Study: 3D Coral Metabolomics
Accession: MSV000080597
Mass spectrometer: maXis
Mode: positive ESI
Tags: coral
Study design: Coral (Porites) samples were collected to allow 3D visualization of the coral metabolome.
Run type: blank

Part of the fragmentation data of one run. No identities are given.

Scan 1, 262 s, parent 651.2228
{237.1440, 94} / {258.8191, 92} / {288.0228, 78} / {289.0121, 125} / {293.9635, 114} / {302.1240, 100} / {306.7716, 133} / {310.1895, 120} / {310.8656, 84} / {331.0407, 98} / {335.9595, 116} / {337.1055, 1000} / {337.1812, 78} / {338.1020, 96} / {338.1784, 116} / {339.1112, 90} / {351.9098, 90} / {365.9296, 84} / {381.1891, 86} / {383.0076, 106} / {388.2069, 98} / {389.1827, 80} / {396.8672, 80} / {439.2362, 90} / {453.7393, 94} / {456.2707, 110} / {473.0107, 84} / {475.9334, 98} / {491.1707, 78} / {492.2947, 88} / {508.8518, 84} / {514.8421, 94} / {518.8913, 84} / {523.0655, 90} / {553.6879, 84} / {585.8019, 92}

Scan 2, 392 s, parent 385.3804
{63.0475, 156} / {95.0847, 205} / {99.0840, 140} / {109.0665, 147} / {110.9701, 108} / {114.0569, 138} / {117.9965, 117} / {123.1143, 113} / {137.1339, 99} / {164.9188, 113} / {203.0492, 120} / {203.9481, 110} / {225.1678, 71} / {270.8094, 57} / {290.1754, 115} / {293.1731, 110} / {296.8262, 145} / {305.1476, 69} / {321.1479, 76} / {324.3284, 1000} / {324.8024, 92} / {324.8382, 64} / {325.3295, 195} / {326.1328, 136} / {326.3261, 120} / {337.1809, 163} / {383.2679, 117}

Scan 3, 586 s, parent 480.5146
{80.9474, 70} / {88.0782, 59} / {110.0718, 79} / {115.1104, 72} / {116.1150, 84} / {120.0701, 61} / {121.1005, 85} / {139.0520, 65} / {147.0129, 67} / {158.9648, 81} / {177.1116, 67} / {184.8904, 104} / {184.9799, 65} / {196.1387, 56} / {196.8687, 71} / {228.2322, 156} / {242.8507, 71} / {244.8714, 72} / {253.0889, 76} / {254.0480, 80} / {254.0924, 55} / {256.2631, 212} / {257.1019, 60} / {257.2804, 79} / {276.1486, 79} / {279.1594, 60} / {284.2917, 134} / {304.7180, 72} / {313.3349, 86} / {335.2063, 59} / {337.1083, 242} / {361.2303, 64} / {401.3194, 51} / {418.3163, 55} / {423.1888, 66} / {480.5151, 1000}

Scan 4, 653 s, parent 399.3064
{49.0752, 94} / {95.0924, 122} / {135.0028, 85} / {138.9109, 105} / {139.0374, 128} / {152.0095, 100} / {167.0493, 104} / {167.1110, 111} / {168.0348, 87} / {173.9978, 133} / {183.0163, 107} / {195.1620, 141} / {196.8567, 94} / {197.0326, 118} / {198.8617, 92} / {203.0206, 111} / {206.8922, 133} / {208.8885, 91} / {216.9195, 153} / {233.9129, 116} / {237.1619, 150} / {244.0376, 118} / {246.0820, 94} / {276.1476, 89} / {277.0137, 89} / {283.2638, 109} / {329.1718, 104} / {331.9920, 109} / {341.1746, 183} / {344.1920, 120} / {345.1330, 113} / {361.2366, 98} / {397.1833, 124} / {397.2816, 98} / {397.3353, 139} / {399.3059, 1000}

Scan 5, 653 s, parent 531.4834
{104.0092, 143} / {107.9710, 168} / {123.0414, 105} / {132.8657, 154} / {146.0211, 122} / {148.0143, 129} / {149.0585, 112} / {158.9629, 182} / {175.0719, 110} / {177.0712, 117} / {188.0932, 119} / {200.8569, 122} / {208.0705, 107} / {213.0137, 112} / {216.9195, 135} / {220.1076, 140} / {226.0394, 117} / {230.0166, 124} / {247.0340, 140} / {253.9331, 110} / {256.2284, 140} / {258.0006, 131} / {285.1216, 135} / {285.1820, 126} / {288.0155, 117} / {291.9250, 147} / {299.1353, 131} / {307.1646, 112} / {337.1550, 129} / {418.0953, 122} / {428.3101, 166} / {452.7863, 131} / {485.3476, 227} / {515.2923, 119} / {529.3571, 107} / {531.4886, 1000}

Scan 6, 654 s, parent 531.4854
{87.9774, 158} / {99.0446, 141} / {101.0727, 158} / {107.9671, 109} / {139.0753, 138} / {140.9051, 107} / {160.0869, 141} / {162.9974, 114} / {164.9267, 105} / {167.0318, 105} / {176.9818, 109} / {184.8918, 109} / {190.0234, 105} / {191.0688, 114} / {213.0757, 130} / {214.0517, 109} / {217.0782, 134} / {218.9214, 114} / {226.9459, 112} / {233.0267, 176} / {233.0752, 130} / {235.0982, 132} / {238.0174, 123} / {254.9421, 121} / {267.1618, 138} / {293.1396, 109} / {296.8987, 123} / {299.9411, 130} / {301.7892, 123} / {305.2002, 134} / {315.1917, 130} / {337.0975, 123} / {343.2237, 112} / {396.1313, 143} / {403.2607, 143} / {531.4846, 1000}

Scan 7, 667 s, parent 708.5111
{106.9656, 145} / {132.9874, 161} / {172.1180, 174} / {195.0653, 137} / {199.1369, 179} / {216.9200, 142} / {219.1301, 176} / {235.1006, 158} / {243.2314, 168} / {255.0657, 187} / {257.0123, 145} / {257.0952, 140} / {304.9639, 135} / {323.0926, 142} / {351.9323, 140} / {354.2069, 161} / {376.7430, 140} / {384.1717, 166} / {391.3112, 135} / {410.6871, 150} / {413.0027, 135} / {439.2118, 212} / {495.2610, 697} / {496.2703, 360} / {549.5470, 140} / {551.2212, 176} / {551.3275, 746} / {552.3344, 150} / {566.8008, 161} / {572.5843, 145} / {607.3885, 1000} / {608.4003, 471} / {663.4581, 453} / {664.4604, 321} / {665.4731, 199} / {673.3989, 135}

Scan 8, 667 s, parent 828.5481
{106.9902, 119} / {107.0602, 119} / {126.0756, 129} / {162.1027, 143} / {163.0989, 121} / {164.1209, 123} / {165.1137, 346} / {166.0987, 1000} / {167.0848, 229} / {167.0955, 102} / {167.1020, 152} / {167.1371, 107} / {168.0429, 172} / {169.1099, 102} / {184.8850, 102} / {216.9198, 180} / {233.0326, 125} / {242.9246, 137} / {300.9815, 123} / {305.9262, 133} / {320.2689, 105} / {324.0043, 125} / {327.9162, 117} / {365.9525, 127} / {402.8614, 117} / {440.7165, 105} / {443.1402, 127} / {450.8858, 105} / {483.2206, 105} / {492.9302, 113} / {509.9377, 127} / {541.1033, 109} / {629.5533, 113} / {685.4349, 211} / {707.0283, 107} / {787.9595, 107}

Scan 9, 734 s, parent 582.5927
{87.9793, 131} / {123.0418, 165} / {134.0165, 122} / {138.9043, 142} / {148.9425, 178} / {167.0448, 264} / {176.0813, 115} / {190.9261, 167} / {191.0359, 185} / {208.8918, 122} / {214.1769, 117} / {219.0980, 115} / {222.9753, 113} / {232.1022, 115} / {254.2539, 149} / {254.9105, 124} / {281.2984, 569} / {282.2799, 1000} / {282.3228, 131} / {283.2786, 190} / {283.8485, 160} / {287.0086, 131} / {298.0062, 131} / {299.3091, 657} / {299.9826, 122} / {300.3090, 278} / {309.1371, 115} / {319.9706, 133} / {364.9916, 140} / {387.9999, 158} / {393.2171, 138} / {408.2220, 135} / {415.1713, 133} / {418.3487, 117} / {537.5361, 217} / {538.5301, 212}

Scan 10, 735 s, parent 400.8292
{90.9782, 151} / {105.0377, 120} / {124.0846, 126} / {140.9050, 233} / {151.0213, 160} / {163.1140, 98} / {168.1176, 124} / {181.0883, 153} / {185.8377, 137} / {191.0824, 93} / {195.9797, 137} / {206.8949, 215} / {209.1102, 117} / {211.1012, 95} / {213.1074, 104} / {216.9289, 166} / {218.9183, 106} / {218.9947, 111} / {221.0587, 104} / {230.0351, 137} / {239.9840, 93} / {243.0717, 100} / {256.0699, 135} / {267.0511, 93} / {283.2583, 135} / {311.3004, 109} / {321.8539, 104} / {333.1672, 113} / {341.0872, 142} / {342.1563, 100} / {343.2303, 106} / {377.9670, 124} / {398.1592, 135} / {399.2148, 177} / {399.2719, 98} / {399.3058, 1000}

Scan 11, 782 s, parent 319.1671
{99.0248, 102} / {107.0623, 73} / {110.1072, 86} / {135.0009, 66} / {138.1112, 66} / {144.0728, 94} / {189.1011, 88} / {195.0099, 83} / {200.1229, 73} / {209.1363, 63} / {211.0957, 77} / {211.1505, 65} / {212.1047, 100} / {213.0670, 60} / {213.1115, 110} / {214.1208, 128} / {215.0913, 116} / {229.1047, 57} / {233.1057, 80} / {236.1072, 88} / {237.1168, 242} / {237.1565, 93} / {238.1100, 265} / {249.0948, 62} / {253.9877, 68} / {260.1226, 82} / {261.1125, 71} / {262.1166, 100} / {269.0920, 108} / {278.1401, 185} / {279.1094, 57} / {279.1423, 68} / {287.1130, 93} / {315.3259, 57} / {317.1535, 62} / {319.1664, 1000}

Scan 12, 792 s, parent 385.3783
{109.1017, 132} / {116.9880, 106} / {127.0759, 130} / {145.0977, 149} / {146.0595, 118} / {165.1101, 167} / {252.0423, 151} / {255.1509, 106} / {281.1147, 54} / {297.1685, 57} / {300.1813, 113} / {306.8267, 146} / {324.1969, 73} / {324.3245, 1000} / {325.3271, 368} / {327.1815, 87} / {328.2143, 113} / {360.0739, 83} / {370.1810, 141}
